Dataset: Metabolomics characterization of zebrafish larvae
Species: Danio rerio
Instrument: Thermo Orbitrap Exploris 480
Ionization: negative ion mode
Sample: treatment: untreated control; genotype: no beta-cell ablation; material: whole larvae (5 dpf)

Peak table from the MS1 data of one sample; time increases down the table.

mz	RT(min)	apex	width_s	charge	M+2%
93.021	0.24	6.1e4	5	-	-
120.032	0.52	2.1e5	14	-	-
93.021	0.52	8.1e4	3	-	-
93.021	0.61	7.7e4	10	-	-
80.002	0.68	6.4e4	4	-	-
93.021	0.75	6.5e4	3	-	-
126.965	0.81	2.7e5	4	-	-
120.032	0.85	1.7e5	8	-	-
93.021	0.85	7.8e4	4	-	-
80.002	0.85	5.6e4	6	-	-
126.965	1.02	3.3e5	43	-	-
120.032	1.02	1.7e5	11	-	-
93.021	1.02	8.0e4	10	-	-
229.051	1.09	4.2e5	2	1	-
121.033	1.09	1.8e5	3	-	-
397.108	1.09	1.8e5	2	-	-
137.024	1.09	1.6e5	2	-	-
642.092	1.09	1.2e5	41	-	-
381.113	1.09	1.2e5	2	-	-
289.087	1.09	1.2e5	2	-	-
215.051	1.09	1.1e5	2	-	-
132.900	1.09	9.8e4	13	-	-
137.892	1.09	7.5e4	40	-	-
85.030	1.09	7.3e4	7	-	-
425.103	1.09	7.0e4	2	-	-
243.067	1.09	5.8e4	4	-	-
117.019	1.09	5.8e4	4	-	-
74.025	1.09	5.5e4	6	-	-
136.892	1.10	5.8e5	39	-	-
117.929	1.10	3.8e5	4	1	-
237.871	1.10	2.5e5	25	-	-
234.872	1.10	2.2e5	16	-	-
179.038	1.10	2.0e5	9	-	-
135.895	1.10	1.9e5	39	-	-
242.873	1.10	1.7e5	18	-	-
157.123	1.10	1.2e5	7	-	-
105.019	1.10	1.0e5	7	-	-
199.170	1.10	9.1e4	7	-	-
153.869	1.10	8.4e4	7	-	-
279.233	1.10	7.8e4	7	-	-
